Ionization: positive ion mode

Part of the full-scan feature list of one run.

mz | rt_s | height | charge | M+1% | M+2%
113.968 | 893 | 1.5e1 | - | - | -
110.022 | 894 | 3.1e1 | - | - | -
141.993 | 895 | 6.5e1 | - | - | -
480.470 | 895 | 5.7e1 | - | - | -
553.559 | 895 | 3.3e1 | - | - | -
615.554 | 895 | 1.6e1 | - | - | -
243.896 | 895 | 6.8e1 | - | - | -
513.524 | 895 | 2.7e1 | - | - | -
527.547 | 895 | 1.9e1 | - | - | -
621.612 | 896 | 2.8e1 | - | - | -
635.633 | 896 | 2.6e1 | - | - | -
156.995 | 896 | 1.5e1 | - | - | -
496.492 | 896 | 8.0e1 | - | - | -
676.669 | 896 | 3.6e1 | - | - | -
490.446 | 896 | 2.2e1 | - | - | -
117.961 | 896 | 2.0e1 | - | - | -
694.705 | 896 | 1.8e1 | - | - | -
530.480 | 897 | 3.8e1 | - | - | -
633.617 | 897 | 2.8e1 | - | - | -
103.958 | 897 | 1.5e1 | - | - | -
510.512 | 897 | 8.8e1 | - | - | -
101.074 | 897 | 4.6e1 | - | - | -
645.632 | 897 | 2.4e1 | - | - | -
244.894 | 897 | 2.1e1 | - | - | -
593.584 | 898 | 3.5e1 | - | - | -
521.500 | 898 | 3.4e1 | - | - | -
472.489 | 898 | 1.4e1 | - | - | -
594.611 | 898 | 6.8e1 | - | - | -
550.539 | 899 | 8.3e1 | - | - | -
536.515 | 899 | 7.2e1 | - | - | -
101.069 | 899 | 5.5e1 | - | - | -
591.576 | 899 | 3.6e1 | - | - | -
561.522 | 899 | 2.9e1 | - | - | -
587.526 | 899 | 2.2e1 | - | - | -
339.172 | 899 | 1.1e2 | - | - | -
354.346 | 899 | 9.2e1 | - | - | -
548.528 | 899 | 7.7e1 | - | - | -
100.012 | 899 | 4.3e1 | - | - | -
577.566 | 899 | 3.9e1 | - | - | -
642.603 | 899 | 3.5e1 | - | - | -
158.971 | 899 | 1.1e1 | - | - | -
672.697 | 900 | 1.9e1 | - | - | -
508.495 | 900 | 8.3e1 | - | - | -
693.680 | 900 | 1.5e1 | - | - | -
141.987 | 901 | 1.2e2 | - | - | -
524.516 | 901 | 9.2e1 | - | - | -
622.633 | 901 | 6.8e1 | - | - | -
634.639 | 901 | 6.4e1 | - | - | -
656.609 | 901 | 2.7e1 | - | - | -
101.970 | 901 | 1.3e1 | - | - | -
143.964 | 901 | 1.1e2 | - | - | -
141.001 | 901 | 1.0e2 | - | - | -
518.477 | 901 | 5.3e1 | - | - | -
646.646 | 901 | 5.1e1 | - | - | -
100.959 | 901 | 2.3e1 | - | - | -
481.465 | 901 | 1.7e1 | - | - | -
512.521 | 902 | 6.5e1 | - | - | -
282.286 | 902 | 6.3e1 | - | - | -
468.456 | 902 | 5.0e1 | - | - | -
530.469 | 902 | 3.0e1 | - | - | -
552.555 | 902 | 8.3e1 | - | - | -
549.535 | 902 | 4.8e1 | - | - | -
609.615 | 902 | 3.1e1 | - | - | -
605.573 | 902 | 2.7e1 | - | - | -
506.480 | 903 | 6.3e1 | - | - | -
579.562 | 903 | 3.4e1 | - | - | -
520.492 | 903 | 7.9e1 | - | - | -
608.626 | 903 | 6.4e1 | - | - | -
532.496 | 903 | 5.1e1 | - | - | -
596.619 | 904 | 5.4e1 | - | - | -
696.678 | 904 | 2.6e1 | - | - | -
513.527 | 904 | 2.5e1 | - | - | -
308.305 | 905 | 1.0e2 | - | - | -
576.552 | 905 | 9.0e1 | - | - | -
101.007 | 905 | 3.8e1 | - | - | -
470.473 | 905 | 3.5e1 | - | - | -
309.304 | 905 | 2.7e1 | - | - | -
483.500 | 905 | 2.5e1 | - | - | -
373.279 | 905 | 2.0e1 | - | - | -
571.508 | 905 | 1.6e1 | - | - | -
551.542 | 905 | 5.2e1 | - | - | -
581.588 | 905 | 4.9e1 | - | - | -
110.021 | 905 | 4.2e1 | - | - | -
625.634 | 905 | 2.4e1 | - | - | -
578.579 | 906 | 8.8e1 | - | - | -
510.509 | 906 | 1.1e2 | - | - | -
540.552 | 906 | 6.9e1 | - | - | -
560.532 | 906 | 6.8e1 | - | - | -
145.962 | 906 | 5.9e1 | - | - | -
605.595 | 906 | 5.3e1 | - | - | -
563.543 | 906 | 4.5e1 | - | - | -
117.965 | 906 | 3.7e1 | - | - | -
647.639 | 906 | 3.6e1 | - | - | -
516.443 | 906 | 3.4e1 | - | - | -
112.521 | 907 | 1.1e2 | - | - | -
606.609 | 907 | 8.2e1 | - | - | -
563.555 | 907 | 5.1e1 | - | - | -
101.512 | 907 | 5.0e1 | - | - | -
674.658 | 907 | 3.7e1 | - | - | -
114.021 | 907 | 3.5e1 | - | - | -
